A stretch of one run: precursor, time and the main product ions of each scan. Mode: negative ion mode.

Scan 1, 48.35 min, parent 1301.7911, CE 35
473.3043/8
605.1697/99
606.1681/100
607.2707/71
648.4713/5
650.8760/5
1212.8365/14
1256.2719/5

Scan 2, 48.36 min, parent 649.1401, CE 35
475.2896/100
531.7222/4

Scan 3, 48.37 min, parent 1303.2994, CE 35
608.2330/86
609.4246/33
1040.1934/33
1171.8130/13
1273.1448/100
1283.7722/33

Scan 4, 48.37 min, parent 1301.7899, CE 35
475.4352/4
563.3707/4
605.1864/100
606.2069/92
607.1213/96
649.9033/8
650.8049/6
1255.7019/9
1256.9301/7

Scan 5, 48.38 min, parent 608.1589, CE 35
269.0856/100
270.1156/93
271.1241/68
272.1484/23
312.1592/5
313.0586/5
444.1963/5
445.2513/11
473.1870/7
474.2214/22
475.1811/48
476.2711/21
487.2409/4
547.1952/17
548.2613/7
564.2472/7
565.2080/55
566.1747/42

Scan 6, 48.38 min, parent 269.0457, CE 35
106.9202/4
117.0762/6
148.9926/15
151.0172/5
159.0995/6
169.0257/5
181.0423/14
182.0937/5
183.0597/7
195.9886/9
197.0779/17
201.0599/7
224.0456/8
225.0247/55
226.0540/8
227.1188/13
269.0469/100

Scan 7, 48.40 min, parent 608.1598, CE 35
269.0744/94
270.0896/100
271.0876/80
272.1198/20
445.1787/7
473.1093/12
474.2186/17
475.2490/48
476.1635/23
547.2504/13
548.3069/9
565.0530/59
566.2827/30

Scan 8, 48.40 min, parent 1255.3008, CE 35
1162.1068/93
1236.0085/100

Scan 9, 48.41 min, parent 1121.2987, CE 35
651.5624/77
785.4532/100

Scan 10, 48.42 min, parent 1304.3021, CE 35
609.4587/73
972.9983/24
1043.5652/100
1213.5861/27
1283.8113/55

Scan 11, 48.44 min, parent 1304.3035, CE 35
1071.7648/100

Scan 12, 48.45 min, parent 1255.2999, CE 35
1210.9312/100

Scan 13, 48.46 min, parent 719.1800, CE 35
633.2273/15
675.1733/100

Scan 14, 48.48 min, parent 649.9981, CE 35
565.0626/6
596.3711/6
605.2457/100
607.5660/4
631.0364/6

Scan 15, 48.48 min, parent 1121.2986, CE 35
585.4442/100

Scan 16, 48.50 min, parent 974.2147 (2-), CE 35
958.9766/100

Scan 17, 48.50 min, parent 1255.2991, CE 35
810.5061/100
1235.8835/99

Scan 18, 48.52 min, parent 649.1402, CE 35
475.6997/70
605.4246/100
607.5250/50

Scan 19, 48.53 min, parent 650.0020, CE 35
474.4969/6
605.2739/100
606.1668/7
613.5316/9

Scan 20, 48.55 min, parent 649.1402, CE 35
587.0381/14
605.3975/100

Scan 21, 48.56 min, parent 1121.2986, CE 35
1061.3531/30
1104.2578/100

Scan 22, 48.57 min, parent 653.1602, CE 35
435.7442/12
449.1711/45
475.3140/52
476.2547/8
477.4271/27
509.2159/10
521.5522/50
537.2266/19
593.4002/100
598.6270/26
609.3191/12
611.4844/63
635.4197/63

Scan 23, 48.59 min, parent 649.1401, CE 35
235.1534/41
286.9329/26
505.5689/18
531.3984/29
547.5440/15
589.4727/19
606.3088/100
631.3151/21

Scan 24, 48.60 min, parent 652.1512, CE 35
285.2727/42
356.2742/13
410.3204/7
475.2603/100
476.3734/47
507.2239/6
531.5959/8
573.8696/13
592.4890/6
610.3475/5
615.6403/9
630.0032/29
633.2312/14

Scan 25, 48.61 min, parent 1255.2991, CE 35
1237.2225/100

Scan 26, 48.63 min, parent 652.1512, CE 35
315.9813/22
340.2495/27
410.1100/31
422.2243/31
443.2856/100
476.5477/62
477.5508/40
490.4721/20
520.4199/68
522.4002/50
574.3420/53
575.3703/39
588.5595/17
603.5493/19
607.8046/9
622.5959/22
633.5482/78
634.4160/87

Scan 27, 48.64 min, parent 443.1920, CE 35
268.0793/65
269.0549/100
293.1594/9
311.1057/8
383.3159/7

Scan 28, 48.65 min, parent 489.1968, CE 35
160.8765/7
175.1119/16
192.9610/100
235.0382/6
279.0630/6
284.0091/56
285.0701/85
293.0786/5
335.0153/10
337.0605/19
373.2811/7
399.2034/7
429.1426/11
443.2715/26
447.2226/17
469.0119/6
471.2119/41
473.8103/6

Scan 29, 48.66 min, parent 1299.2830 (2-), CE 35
563.3644/16
605.0054/100

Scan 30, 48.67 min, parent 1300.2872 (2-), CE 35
605.1823/100
606.0540/4

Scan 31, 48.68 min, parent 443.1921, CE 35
268.0688/46
269.1264/100
293.0188/19
311.2150/7
353.0526/13

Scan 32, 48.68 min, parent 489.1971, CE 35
193.1543/29
229.0716/4
257.0893/10
284.0103/41
285.1017/100
324.1393/5
337.1118/23
369.1796/5

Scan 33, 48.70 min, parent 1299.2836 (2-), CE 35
473.3621/8
605.2773/100
1076.0675/22

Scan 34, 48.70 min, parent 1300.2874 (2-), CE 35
605.2700/100
648.9697/5
1210.5710/8

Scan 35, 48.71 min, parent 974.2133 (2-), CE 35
679.6860/100

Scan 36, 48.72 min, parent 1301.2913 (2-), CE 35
563.2560/6
605.1207/91
606.1237/100
648.9198/11
649.8152/8
1211.5133/7

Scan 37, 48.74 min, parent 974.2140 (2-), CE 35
574.2501/86
679.5720/100

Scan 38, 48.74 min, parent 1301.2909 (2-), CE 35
605.2036/100
606.2048/93
648.7714/6
649.8693/5
1211.7836/9
1255.8711/4

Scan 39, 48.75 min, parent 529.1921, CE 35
168.9725/20
172.9608/26
179.1973/42
252.0327/55
270.1588/61
282.9984/57
323.1385/28
367.3549/22
385.0219/18
397.2809/73
469.4791/39
487.1589/100
493.5651/33

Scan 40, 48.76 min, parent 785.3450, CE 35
285.1158/7
400.2604/5
555.1111/6
642.7026/6
741.3527/100
743.7172/11

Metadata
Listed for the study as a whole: Petroselinum crispum, blank sample
MS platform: LTQ-FT (Thermo Fisher Scientific)
Run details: organism: Petroselinum crispum; cultivar: Paramount; tissue: shoot
Data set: LC-MS analysis of parsley
Accession: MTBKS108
